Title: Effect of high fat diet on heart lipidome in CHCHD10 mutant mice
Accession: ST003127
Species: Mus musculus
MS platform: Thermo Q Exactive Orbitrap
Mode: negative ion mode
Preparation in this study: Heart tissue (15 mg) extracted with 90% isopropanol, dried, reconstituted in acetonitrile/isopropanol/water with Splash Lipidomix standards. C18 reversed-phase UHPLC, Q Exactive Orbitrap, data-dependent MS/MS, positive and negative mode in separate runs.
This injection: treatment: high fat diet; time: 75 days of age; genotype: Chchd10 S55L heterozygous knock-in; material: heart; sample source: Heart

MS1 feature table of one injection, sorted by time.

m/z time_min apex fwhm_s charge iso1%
1227.7004 7.41 4.4e5 15 - -
365.2304 7.41 1.1e5 7 - -
627.3259 7.41 1.1e5 20 - -
1150.6867 7.41 1.1e5 12 - -
1566.9635 7.41 9.5e4 22 - -
718.2905 7.41 9.2e4 13 - -
294.1790 7.41 9.0e4 12 - -
755.2968 7.41 8.7e4 15 - -
638.3543 7.43 2.7e5 16 - -
1221.6817 7.43 2.4e5 12 1 54
608.3563 7.43 2.3e5 9 1 62
568.7089 7.43 1.5e5 7 - -
1243.6715 7.43 1.5e5 14 - -
486.3400 7.43 1.0e5 6 - -
1143.6954 7.45 4.2e5 12 1 46
1176.6997 7.45 3.8e5 14 - -
1175.6852 7.45 2.6e5 12 - -
215.0097 7.45 2.3e5 30 - -
612.3879 7.45 2.3e5 12 - -
1211.6838 7.45 1.7e5 15 - -
1151.6843 7.45 1.4e5 10 - -
511.3043 7.45 1.3e5 6 - -
221.1544 7.45 6.3e4 13 - -
713.2841 7.47 2.8e5 15 1 66
568.0043 7.47 2.5e5 7 - -
1190.6425 7.47 1.5e5 15 1 52
236.1052 7.47 6.6e4 36 - -
611.3680 7.47 6.0e4 13 - -
1003.6730 7.49 4.5e5 8 1 58
293.1758 7.49 3.0e5 17 - -
283.2638 7.49 2.3e5 9 - -
1149.6856 7.49 1.7e5 14 - -
727.3359 7.49 5.6e4 12 - -
1081.6967 7.51 5.1e5 10 1 55
698.3198 7.51 4.5e5 16 - -
716.2922 7.51 2.6e5 15 1 45
1177.7017 7.51 2.4e5 13 - -
639.3594 7.51 5.5e4 14 - -
1258.6283 7.51 5.5e4 13 - -
652.3237 7.53 5.6e5 16 - -
1228.7040 7.53 2.3e5 9 1 33
271.2277 7.53 1.9e5 8 - -
682.3420 7.53 1.5e5 9 - -
709.4410 7.53 1.4e5 9 - -
613.3925 7.53 9.5e4 6 - -
1162.7205 7.53 8.8e4 12 - -
709.2898 7.53 7.5e4 16 - -
621.3367 7.55 4.7e5 16 1 31
1289.6673 7.55 8.8e4 14 1 64
1212.6837 7.55 7.8e4 5 - -
834.5294 7.55 7.7e4 5 - -
738.2748 7.55 6.8e4 12 - -
693.3910 7.55 6.6e4 8 - -
600.3241 7.55 6.3e4 7 - -
720.3109 7.57 2.6e5 9 - -
766.3076 7.57 2.0e5 12 1 34
699.3247 7.57 1.8e5 10 - -
506.3243 7.57 1.4e5 6 1 44
781.2735 7.57 9.3e4 9 1 66
656.3775 7.57 8.2e4 3 - -
653.3414 7.59 5.2e5 12 1 26
688.3209 7.59 3.7e5 19 1 25
647.3494 7.59 3.2e5 12 1 35
626.3202 7.59 3.1e5 13 - -
772.3244 7.59 2.8e5 8 1 27
721.3281 7.59 1.9e5 9 1 31
1244.6856 7.59 1.4e5 13 1 47
789.3137 7.59 9.9e4 7 - -
1295.6911 7.59 9.2e4 6 1 85
643.3117 7.59 8.4e4 8 - -
464.1504 7.59 6.4e4 6 - -
762.2961 7.59 5.5e4 7 - -
683.3286 7.59 5.5e4 7 - -
1166.6735 7.59 5.5e4 6 - -
849.2619 7.59 5.4e4 8 - -
603.1137 7.61 2.6e5 8 1 35
756.3080 7.61 1.3e5 9 - -
694.3077 7.61 1.1e5 8 1 26
705.3107 7.61 9.7e4 8 - -
788.2984 7.61 9.4e4 8 - -
387.0351 7.61 9.3e4 6 - -
840.3121 7.61 8.5e4 8 - -
834.2954 7.61 8.0e4 7 1 42
329.0469 7.61 6.8e4 7 - -
669.3146 7.61 6.4e4 8 - -
620.1042 7.63 4.6e5 8 1 36
450.2991 7.63 4.3e5 9 1 24
513.0637 7.63 2.2e5 9 1 29
593.0843 7.63 1.1e5 7 1 43
671.1014 7.64 8.3e4 6 - -
670.3298 7.64 5.4e4 8 - -
575.3287 7.68 1.6e5 8 1 55
602.3482 7.70 5.4e5 9 1 28
323.2590 7.70 3.2e5 10 1 19
1088.6492 7.70 1.3e5 5 - -
606.2559 7.70 8.3e4 5 - -
1139.6488 7.70 8.2e4 6 - -
564.3319 7.70 7.7e4 9 - -
1119.5843 7.72 1.4e5 15 - -
539.3522 7.72 6.6e4 7 - -
